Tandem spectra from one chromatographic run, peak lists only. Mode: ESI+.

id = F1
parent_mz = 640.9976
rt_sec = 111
mz:147.0658 int:76
mz:238.0135 int:82
mz:264.0431 int:88
mz:292.0541 int:61
mz:317.0118 int:61
mz:359.0411 int:82
mz:469.9576 int:61
mz:479.3145 int:82
mz:485.0574 int:91
mz:495.3499 int:79
mz:515.5027 int:79
mz:543.1228 int:64
mz:552.8193 int:51
mz:567.7530 int:91
mz:580.0762 int:58
mz:602.0249 int:100
mz:603.0108 int:88
mz:609.0436 int:58
mz:619.9529 int:55
mz:621.9418 int:55
mz:637.2119 int:51
mz:637.9949 int:73

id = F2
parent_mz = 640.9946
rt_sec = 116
mz:115.0326 int:51
mz:197.0496 int:46
mz:204.0207 int:84
mz:282.9936 int:49
mz:349.0162 int:70
mz:349.6569 int:100
mz:354.0139 int:62
mz:355.8982 int:89
mz:356.1430 int:57
mz:396.4890 int:84
mz:416.9345 int:65
mz:454.9546 int:97
mz:455.0482 int:59
mz:455.9736 int:51
mz:490.9746 int:65
mz:512.0027 int:51
mz:524.1778 int:57
mz:530.9603 int:57
mz:554.9434 int:100
mz:582.0191 int:59
mz:594.3234 int:57
mz:602.0108 int:86

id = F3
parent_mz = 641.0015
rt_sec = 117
mz:214.0239 int:77
mz:235.0626 int:80
mz:244.8844 int:73
mz:263.9288 int:80
mz:267.1183 int:100
mz:268.9803 int:67
mz:271.0911 int:80
mz:285.1490 int:80
mz:331.0066 int:73
mz:394.9174 int:67
mz:401.0091 int:97
mz:470.9682 int:73
mz:485.0300 int:70
mz:489.0099 int:83
mz:506.5708 int:90
mz:518.1158 int:67
mz:542.0050 int:70
mz:543.1531 int:73
mz:561.1354 int:73
mz:602.0215 int:97
mz:617.9651 int:70
mz:633.0792 int:70

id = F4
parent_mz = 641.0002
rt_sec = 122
mz:248.9521 int:29
mz:248.9843 int:55
mz:269.9403 int:33
mz:271.9288 int:35
mz:272.9874 int:57
mz:316.8458 int:32
mz:327.0833 int:26
mz:337.0081 int:41
mz:346.9957 int:42
mz:352.0774 int:32
mz:387.2184 int:30
mz:444.8499 int:30
mz:459.9754 int:35
mz:468.0979 int:38
mz:481.1231 int:30
mz:513.9554 int:51
mz:519.9916 int:28
mz:537.9963 int:32
mz:548.9994 int:28
mz:558.9831 int:30
mz:602.0289 int:100
mz:604.9398 int:36

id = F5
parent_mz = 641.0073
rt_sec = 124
mz:83.0252 int:43
mz:135.0001 int:52
mz:183.0494 int:43
mz:203.0522 int:48
mz:238.1776 int:57
mz:258.9962 int:57
mz:312.8575 int:39
mz:351.8990 int:48
mz:382.8601 int:61
mz:404.9663 int:55
mz:422.9026 int:41
mz:437.6633 int:70
mz:471.1938 int:43
mz:486.0530 int:100
mz:516.0421 int:39
mz:521.9691 int:41
mz:522.2750 int:41
mz:549.4933 int:52
mz:558.7679 int:50
mz:602.0186 int:95
mz:622.0695 int:98
mz:641.0162 int:89

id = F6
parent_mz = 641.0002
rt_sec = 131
mz:202.9175 int:11
mz:259.1091 int:12
mz:336.9663 int:12
mz:359.8094 int:14
mz:411.0606 int:14
mz:411.1950 int:13
mz:440.9953 int:9
mz:450.0581 int:13
mz:452.0228 int:12
mz:456.9469 int:12
mz:463.9871 int:18
mz:468.0593 int:11
mz:489.9655 int:12
mz:513.5447 int:15
mz:521.9277 int:11
mz:545.0010 int:16
mz:562.5082 int:12
mz:602.0220 int:33
mz:622.0438 int:12
mz:632.2180 int:11
mz:637.9623 int:17
mz:641.0041 int:100

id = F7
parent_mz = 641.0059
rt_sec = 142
mz:156.9088 int:36
mz:231.0546 int:42
mz:286.9899 int:44
mz:319.9374 int:53
mz:325.0514 int:42
mz:327.9918 int:44
mz:339.2095 int:53
mz:366.9259 int:44
mz:375.9571 int:36
mz:389.9965 int:41
mz:416.3547 int:41
mz:432.0090 int:34
mz:435.0283 int:37
mz:450.9446 int:46
mz:450.9982 int:53
mz:519.0306 int:42
mz:539.0367 int:53
mz:563.0131 int:37
mz:602.0222 int:93
mz:604.0461 int:36
mz:627.4929 int:46
mz:640.9988 int:100

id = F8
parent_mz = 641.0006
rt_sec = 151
mz:227.0817 int:27
mz:254.9283 int:23
mz:311.1159 int:23
mz:311.9441 int:33
mz:382.1296 int:23
mz:393.9418 int:29
mz:429.5005 int:33
mz:434.9973 int:26
mz:441.2045 int:28
mz:450.2145 int:26
mz:453.0061 int:39
mz:496.9701 int:27
mz:511.5493 int:27
mz:512.9338 int:32
mz:540.0084 int:24
mz:546.0244 int:31
mz:562.0127 int:24
mz:582.0164 int:31
mz:602.0231 int:27
mz:622.0192 int:23
mz:623.0236 int:38
mz:641.0020 int:100

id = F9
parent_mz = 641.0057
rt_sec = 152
mz:184.0180 int:36
mz:204.9753 int:28
mz:210.9059 int:24
mz:279.1374 int:21
mz:393.9778 int:30
mz:404.9542 int:21
mz:413.9831 int:23
mz:438.4206 int:23
mz:450.9551 int:23
mz:492.9985 int:26
mz:496.0793 int:22
mz:497.2556 int:20
mz:503.9696 int:23
mz:504.9454 int:25
mz:524.9873 int:21
mz:535.8553 int:26
mz:536.2820 int:27
mz:538.0123 int:20
mz:548.1006 int:22
mz:582.0070 int:22
mz:602.0344 int:58
mz:640.9995 int:100

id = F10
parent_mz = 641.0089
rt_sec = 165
mz:250.9357 int:21
mz:254.9223 int:23
mz:257.1436 int:24
mz:261.0993 int:22
mz:275.0572 int:32
mz:301.0928 int:22
mz:304.8850 int:22
mz:319.0056 int:39
mz:326.9558 int:25
mz:337.1345 int:22
mz:346.9920 int:32
mz:399.0692 int:29
mz:470.7630 int:22
mz:471.4785 int:29
mz:482.9699 int:24
mz:498.0092 int:39
mz:500.0867 int:22
mz:543.0093 int:23
mz:578.2748 int:26
mz:586.9423 int:25
mz:602.0175 int:30
mz:641.0042 int:100

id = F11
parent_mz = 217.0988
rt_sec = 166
mz:86.0590 int:49
mz:149.0061 int:30
mz:162.0718 int:26
mz:164.9955 int:61
mz:178.0177 int:51
mz:182.0910 int:36
mz:187.0134 int:49
mz:193.0004 int:100
mz:196.0708 int:52
mz:211.0136 int:46

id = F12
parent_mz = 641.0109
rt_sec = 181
mz:137.0517 int:21
mz:232.9843 int:20
mz:245.9357 int:28
mz:271.8702 int:16
mz:330.1254 int:22
mz:386.9906 int:19
mz:412.4045 int:22
mz:419.0351 int:23
mz:440.8784 int:22
mz:502.9652 int:24
mz:512.5137 int:24
mz:518.0074 int:21
mz:533.0276 int:22
mz:550.1143 int:19
mz:555.2549 int:21
mz:559.9763 int:24
mz:581.4672 int:29
mz:582.9631 int:17
mz:602.0123 int:40
mz:622.0526 int:19
mz:630.9935 int:22
mz:641.0018 int:100

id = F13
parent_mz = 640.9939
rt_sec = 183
mz:243.0181 int:73
mz:254.9348 int:70
mz:308.9784 int:67
mz:325.0511 int:83
mz:328.1546 int:87
mz:392.9975 int:77
mz:403.0581 int:90
mz:426.0623 int:97
mz:436.9987 int:70
mz:441.0083 int:77
mz:480.9595 int:90
mz:486.5147 int:73
mz:521.0402 int:80
mz:526.3259 int:80
mz:527.9330 int:90
mz:530.4202 int:93
mz:530.5379 int:73
mz:537.5116 int:93
mz:545.0995 int:77
mz:576.9662 int:80
mz:602.0251 int:70
mz:623.0310 int:100

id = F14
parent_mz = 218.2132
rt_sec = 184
mz:77.0095 int:53
mz:82.0234 int:94
mz:128.9833 int:78
mz:133.0259 int:44
mz:135.9439 int:53
mz:145.0542 int:61
mz:149.0147 int:56
mz:150.0037 int:44
mz:150.0568 int:64
mz:154.9954 int:100
mz:159.0114 int:97
mz:169.0249 int:72

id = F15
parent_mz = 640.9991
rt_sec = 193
mz:80.9457 int:72
mz:218.9442 int:67
mz:220.9438 int:59
mz:239.9419 int:56
mz:246.9080 int:64
mz:264.0665 int:62
mz:311.9493 int:54
mz:380.0330 int:54
mz:402.8188 int:90
mz:427.8603 int:72
mz:431.9308 int:72
mz:480.9139 int:72
mz:485.5113 int:62
mz:489.5465 int:54
mz:509.4546 int:79
mz:525.1423 int:64
mz:549.1560 int:100
mz:552.4511 int:97
mz:553.0131 int:69
mz:577.0916 int:56
mz:602.0005 int:79
mz:621.3562 int:77

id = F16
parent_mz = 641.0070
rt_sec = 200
mz:150.8852 int:66
mz:177.0068 int:60
mz:205.9909 int:60
mz:272.0982 int:80
mz:282.9890 int:63
mz:287.0273 int:71
mz:300.7854 int:71
mz:303.8808 int:74
mz:327.0873 int:54
mz:328.1086 int:97
mz:388.9626 int:57
mz:389.9879 int:71
mz:401.3615 int:51
mz:456.0066 int:74
mz:456.9800 int:54
mz:459.5512 int:91
mz:460.9952 int:57
mz:473.0314 int:66
mz:520.0060 int:60
mz:602.0214 int:100
mz:605.1260 int:54
mz:622.0314 int:54

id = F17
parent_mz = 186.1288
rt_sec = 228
mz:75.0244 int:13
mz:85.0483 int:6
mz:89.0450 int:10
mz:124.1162 int:5
mz:127.0921 int:5
mz:128.1081 int:5
mz:128.9493 int:5
mz:145.1026 int:30
mz:146.9610 int:6
mz:162.9076 int:5
mz:163.0873 int:6
mz:163.1131 int:100
mz:163.9402 int:5
mz:167.1157 int:6
mz:168.1293 int:8
mz:171.0622 int:7
mz:176.1425 int:5
mz:181.1280 int:12
mz:186.1303 int:13

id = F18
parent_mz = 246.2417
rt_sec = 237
mz:106.0805 int:5
mz:131.9718 int:4
mz:150.9685 int:4
mz:151.9901 int:8
mz:177.0089 int:6
mz:179.0254 int:4
mz:182.9954 int:7
mz:184.2053 int:4
mz:207.0797 int:6
mz:217.0032 int:6
mz:223.0248 int:8
mz:229.2509 int:10
mz:246.2453 int:100

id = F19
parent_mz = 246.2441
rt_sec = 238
mz:187.0387 int:7
mz:212.1089 int:9
mz:228.2231 int:9
mz:229.2379 int:8
mz:239.0369 int:12
mz:246.2437 int:100

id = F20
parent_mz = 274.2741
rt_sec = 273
mz:159.0781 int:6
mz:163.0254 int:10
mz:175.0644 int:5
mz:187.0016 int:6
mz:204.1102 int:8
mz:234.0793 int:6
mz:244.8969 int:6
mz:245.1025 int:6
mz:250.0215 int:10
mz:252.9886 int:7
mz:255.0558 int:6
mz:256.0306 int:6
mz:256.1362 int:6
mz:268.0435 int:10
mz:274.2709 int:100

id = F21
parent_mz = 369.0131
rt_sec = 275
mz:173.0833 int:40
mz:185.0131 int:48
mz:212.9144 int:42
mz:222.9386 int:50
mz:248.9144 int:44
mz:248.9595 int:46
mz:261.0962 int:52
mz:262.9654 int:64
mz:268.8918 int:48
mz:271.0369 int:56
mz:285.9467 int:82
mz:298.0471 int:42
mz:299.0933 int:42
mz:303.0011 int:46
mz:307.9936 int:100
mz:313.1671 int:68
mz:316.0509 int:40
mz:347.9924 int:56
mz:348.0502 int:48
mz:349.0033 int:58
mz:349.2017 int:42
mz:367.2081 int:80

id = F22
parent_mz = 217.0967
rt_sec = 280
mz:95.0472 int:56
mz:117.0528 int:47
mz:146.9975 int:68
mz:159.0528 int:56
mz:170.0648 int:82
mz:177.9428 int:85
mz:178.0279 int:100
mz:183.0160 int:71
mz:189.0387 int:85
mz:191.0233 int:53
mz:199.0287 int:68
mz:209.0348 int:53
mz:212.0555 int:59

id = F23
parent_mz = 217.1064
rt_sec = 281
mz:84.9585 int:9
mz:144.0517 int:7
mz:149.0140 int:7
mz:155.1068 int:8
mz:171.0381 int:7
mz:173.0780 int:7
mz:174.9471 int:9
mz:177.0078 int:8
mz:193.0087 int:15
mz:195.0171 int:8
mz:202.0451 int:12
mz:211.0135 int:6
mz:217.1053 int:100

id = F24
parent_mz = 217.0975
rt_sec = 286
mz:84.9643 int:62
mz:100.9929 int:84
mz:157.0203 int:68
mz:157.0895 int:100
mz:165.0041 int:81
mz:166.0031 int:62
mz:189.0092 int:100
mz:189.1058 int:92
mz:193.0030 int:92
mz:206.1111 int:62

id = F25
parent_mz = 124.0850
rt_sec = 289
mz:81.0635 int:5
mz:106.0036 int:8
mz:108.9542 int:5
mz:124.0863 int:100

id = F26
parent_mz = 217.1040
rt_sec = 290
mz:131.0002 int:6
mz:146.9948 int:6
mz:149.0115 int:15
mz:165.0440 int:11
mz:170.1512 int:6
mz:173.0119 int:12
mz:183.0194 int:6
mz:193.0099 int:10
mz:198.1306 int:14
mz:204.0686 int:7
mz:207.0372 int:7
mz:217.1029 int:100

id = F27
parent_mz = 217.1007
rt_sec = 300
mz:125.0976 int:9
mz:183.0178 int:20
mz:193.0011 int:14
mz:212.1355 int:10
mz:217.1043 int:100

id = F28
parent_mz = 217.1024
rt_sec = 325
mz:113.0751 int:8
mz:136.9891 int:6
mz:142.9976 int:7
mz:144.9770 int:7
mz:172.0885 int:7
mz:192.9727 int:7
mz:192.9960 int:6
mz:193.9973 int:14
mz:217.1040 int:100

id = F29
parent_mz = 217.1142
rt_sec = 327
mz:118.9996 int:30
mz:126.0156 int:32
mz:174.0564 int:28
mz:177.0001 int:19
mz:180.0403 int:26
mz:180.1071 int:23
mz:184.8606 int:21
mz:193.0034 int:100
mz:207.0368 int:42
mz:211.0175 int:22
mz:212.9548 int:24

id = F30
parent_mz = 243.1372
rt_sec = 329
mz:99.0430 int:9
mz:121.0649 int:5
mz:149.0080 int:7
mz:219.0875 int:8
mz:220.7595 int:7
mz:221.0452 int:5
mz:221.1419 int:5
mz:227.2167 int:8
mz:243.1341 int:100

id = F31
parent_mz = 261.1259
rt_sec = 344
mz:165.0691 int:41
mz:172.9543 int:39
mz:174.0193 int:80
mz:229.0007 int:39
mz:244.9462 int:39
mz:247.0871 int:85
mz:258.0034 int:100

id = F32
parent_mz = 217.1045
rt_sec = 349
mz:88.9534 int:6
mz:155.9985 int:8
mz:164.1543 int:11
mz:165.0126 int:11
mz:168.0342 int:8
mz:175.0993 int:5
mz:179.0493 int:8
mz:193.0065 int:6
mz:193.0210 int:8
mz:205.0468 int:7
mz:217.1040 int:100

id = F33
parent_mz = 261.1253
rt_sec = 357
mz:114.0542 int:46
mz:141.0697 int:69
mz:179.1087 int:74
mz:189.0964 int:51
mz:197.9892 int:63
mz:202.9715 int:66
mz:205.0302 int:100
mz:217.0733 int:69
mz:218.9817 int:94
mz:224.0289 int:86
mz:237.0348 int:63
mz:237.0508 int:77
mz:238.9169 int:63

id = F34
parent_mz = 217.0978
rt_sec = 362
mz:177.0124 int:85
mz:183.1119 int:100
mz:194.0923 int:97

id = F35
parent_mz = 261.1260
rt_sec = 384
mz:122.0135 int:48
mz:189.0418 int:35
mz:203.0693 int:100
mz:229.9603 int:40

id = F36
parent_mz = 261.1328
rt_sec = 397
mz:99.0415 int:6
mz:167.0208 int:6
mz:175.0549 int:5
mz:219.0493 int:9
mz:247.9692 int:8
mz:255.0427 int:6
mz:261.1320 int:100

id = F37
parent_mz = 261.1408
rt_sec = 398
mz:167.1410 int:88
mz:194.9622 int:100
mz:204.0551 int:52
mz:214.9127 int:97
mz:235.9843 int:82

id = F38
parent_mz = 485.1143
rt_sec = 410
mz:112.9234 int:9
mz:150.9221 int:8
mz:176.8958 int:10
mz:225.0714 int:15
mz:233.0311 int:6
mz:283.2805 int:6
mz:297.0872 int:7
mz:301.0664 int:6
mz:375.0298 int:6
mz:380.9507 int:7
mz:390.8868 int:6
mz:411.1978 int:9
mz:424.9503 int:6
mz:425.2266 int:6
mz:425.5060 int:11
mz:426.9772 int:9
mz:437.0537 int:6
mz:438.2493 int:6
mz:460.2425 int:9
mz:483.0527 int:7
mz:483.3622 int:7
mz:485.1126 int:100

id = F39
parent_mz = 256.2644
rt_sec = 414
mz:88.0754 int:9
mz:97.1005 int:9
mz:238.9763 int:5
mz:239.1497 int:15
mz:245.1139 int:11
mz:256.2658 int:100

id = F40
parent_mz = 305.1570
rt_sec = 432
mz:154.0755 int:8
mz:203.0248 int:6
mz:247.9395 int:10
mz:289.2690 int:9
mz:298.9106 int:6
mz:305.1585 int:100

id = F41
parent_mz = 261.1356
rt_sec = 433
mz:204.1582 int:100

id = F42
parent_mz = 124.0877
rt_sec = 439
mz:107.0589 int:4
mz:116.9680 int:3
mz:124.0871 int:100

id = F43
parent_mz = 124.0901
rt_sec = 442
mz:83.0595 int:8
mz:124.0872 int:100

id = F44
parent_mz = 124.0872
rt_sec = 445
mz:123.0901 int:17
mz:124.0504 int:6
mz:124.0860 int:100
mz:124.1061 int:9

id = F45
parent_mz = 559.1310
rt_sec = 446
mz:223.0635 int:4
mz:225.0372 int:3
mz:227.0419 int:5
mz:275.1641 int:3
mz:282.2420 int:2
mz:287.0179 int:2
mz:299.0832 int:3
mz:302.0658 int:3
mz:322.2951 int:3
mz:349.1310 int:3
mz:358.0516 int:3
mz:362.0641 int:3
mz:367.9721 int:3
mz:373.0906 int:4
mz:373.1171 int:3
mz:374.0998 int:3
mz:464.9087 int:3
mz:519.3127 int:4
mz:548.2119 int:4
mz:555.7208 int:3
mz:557.3582 int:6
mz:559.1298 int:100

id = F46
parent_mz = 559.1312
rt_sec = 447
mz:89.0610 int:5
mz:92.0581 int:3
mz:123.0825 int:4
mz:135.0031 int:4
mz:137.0583 int:5
mz:197.0821 int:4
mz:198.1346 int:3
mz:209.0203 int:3
mz:225.0388 int:4
mz:288.0074 int:4
mz:295.1305 int:3
mz:300.0611 int:5
mz:338.0219 int:6
mz:373.1093 int:4
mz:380.3619 int:4
mz:424.6852 int:5
mz:433.3150 int:3
mz:519.0238 int:3
mz:520.2802 int:3
mz:545.5178 int:4
mz:557.4359 int:5
mz:559.1326 int:100

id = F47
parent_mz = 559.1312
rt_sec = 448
mz:111.0059 int:5
mz:121.0637 int:6
mz:177.1216 int:8
mz:185.1200 int:5
mz:195.0979 int:5
mz:224.0699 int:6
mz:225.0612 int:5
mz:282.2914 int:6
mz:283.0514 int:7
mz:293.1346 int:5
mz:301.0625 int:5
mz:356.0737 int:6
mz:369.0589 int:4
mz:370.9162 int:6
mz:407.1672 int:5
mz:412.9013 int:8
mz:413.2920 int:6
mz:434.0575 int:5
mz:527.0302 int:6
mz:539.2485 int:5
mz:551.3926 int:7
mz:559.1298 int:100

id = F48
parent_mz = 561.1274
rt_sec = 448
mz:107.9659 int:6
mz:113.0518 int:7
mz:135.0045 int:6
mz:210.1032 int:7
mz:360.2421 int:5
mz:378.9198 int:6
mz:379.0506 int:5
mz:379.2241 int:5
mz:383.9161 int:7
mz:394.9754 int:5
mz:445.0786 int:5
mz:503.1536 int:6
mz:504.9933 int:8
mz:507.3921 int:5
mz:558.9179 int:6
mz:559.0259 int:5
mz:559.1319 int:100
mz:559.4140 int:4
mz:561.1324 int:16

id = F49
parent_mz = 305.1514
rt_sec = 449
mz:87.0438 int:60
mz:133.0978 int:100
mz:167.9436 int:70
mz:171.9474 int:87
mz:266.0264 int:60
mz:303.1399 int:67
mz:303.1867 int:63

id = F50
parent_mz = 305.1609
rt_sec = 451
mz:200.8579 int:100
mz:241.0758 int:75
mz:303.1342 int:89
mz:303.1648 int:75

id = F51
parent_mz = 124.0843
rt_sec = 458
mz:123.0907 int:10
mz:123.8887 int:4
mz:124.0316 int:7
mz:124.0853 int:100

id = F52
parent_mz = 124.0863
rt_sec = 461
mz:123.0706 int:5
mz:123.7574 int:5
mz:124.0402 int:14
mz:124.0874 int:100

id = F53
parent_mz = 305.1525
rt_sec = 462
mz:82.9412 int:7
mz:245.0822 int:7
mz:250.1342 int:5
mz:303.1161 int:8
mz:305.1555 int:100

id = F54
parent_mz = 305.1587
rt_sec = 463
mz:89.0592 int:9
mz:268.2378 int:6
mz:305.1575 int:100

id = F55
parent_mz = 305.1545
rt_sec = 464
mz:123.0434 int:6
mz:210.8590 int:7
mz:212.1093 int:5
mz:229.0795 int:6
mz:239.9939 int:13
mz:246.1395 int:7
mz:259.1223 int:6
mz:283.0612 int:7
mz:303.1541 int:12
mz:305.1583 int:100

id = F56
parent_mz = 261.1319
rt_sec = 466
mz:134.9578 int:4
mz:142.9467 int:5
mz:166.1164 int:7
mz:202.0193 int:5
mz:203.0575 int:7
mz:261.1282 int:100

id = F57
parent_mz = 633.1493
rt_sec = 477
mz:208.0473 int:3
mz:221.0024 int:2
mz:223.0671 int:4
mz:225.0521 int:2
mz:226.0036 int:3
mz:282.0466 int:2
mz:283.0449 int:2
mz:301.0743 int:2
mz:312.9526 int:3
mz:315.0214 int:2
mz:355.3284 int:4
mz:357.0639 int:7
mz:358.1127 int:2
mz:361.2770 int:2
mz:371.0895 int:2
mz:373.1005 int:8
mz:375.0870 int:3
mz:405.0164 int:3
mz:424.2582 int:3
mz:432.0983 int:2
mz:504.6632 int:2
mz:633.1515 int:100

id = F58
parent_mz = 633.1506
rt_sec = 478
mz:81.0219 int:3
mz:108.0874 int:3
mz:223.0620 int:3
mz:225.0638 int:3
mz:225.2420 int:4
mz:226.0487 int:8
mz:270.9684 int:3
mz:285.0127 int:3
mz:287.1127 int:3
mz:299.0624 int:3
mz:301.0683 int:5
mz:342.0219 int:3
mz:357.0634 int:3
mz:371.4231 int:3
mz:372.0949 int:8
mz:373.0991 int:11
mz:374.1035 int:6
mz:429.0612 int:4
mz:446.1070 int:4
mz:465.3193 int:3
mz:593.0084 int:4
mz:633.1508 int:100

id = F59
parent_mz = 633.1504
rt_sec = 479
mz:129.0166 int:3
mz:149.0326 int:6
mz:184.8872 int:3
mz:195.0597 int:3
mz:227.0480 int:4
mz:248.0501 int:4
mz:267.0079 int:4
mz:270.9712 int:3
mz:281.0417 int:3
mz:283.0538 int:4
mz:285.0124 int:5
mz:286.0103 int:5
mz:298.0769 int:4
mz:321.0757 int:5
mz:321.8791 int:4
mz:357.0606 int:6
mz:373.0998 int:17
mz:377.0747 int:3
mz:401.9719 int:3
mz:549.8348 int:3
mz:595.0154 int:4
mz:633.1489 int:100

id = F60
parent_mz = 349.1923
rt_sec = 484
mz:81.0715 int:100
mz:133.0856 int:87
mz:151.0937 int:78
mz:184.8875 int:50
mz:234.1174 int:59
mz:276.0952 int:78
mz:309.1893 int:75
mz:347.0246 int:62
mz:347.1263 int:56
mz:347.1884 int:56

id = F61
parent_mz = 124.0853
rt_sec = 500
mz:83.0603 int:1
mz:84.9428 int:2
mz:107.0589 int:1
mz:124.0863 int:100

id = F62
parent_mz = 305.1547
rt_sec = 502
mz:96.0717 int:7
mz:111.0380 int:5
mz:152.9801 int:4
mz:268.2625 int:4
mz:305.1582 int:100

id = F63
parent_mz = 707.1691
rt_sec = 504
mz:173.1129 int:6
mz:224.0653 int:6
mz:225.0690 int:7
mz:273.0470 int:5
mz:273.2064 int:4
mz:285.0160 int:4
mz:287.0175 int:6
mz:299.0622 int:4
mz:313.2016 int:6
mz:371.0956 int:8
mz:373.0970 int:7
mz:375.0927 int:4
mz:473.9856 int:4
mz:485.8559 int:5
mz:542.5903 int:5
mz:565.3146 int:4
mz:572.4247 int:9
mz:586.0220 int:5
mz:644.0007 int:4
mz:666.9144 int:4
mz:683.8353 int:4
mz:707.1681 int:100

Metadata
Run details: blank injection
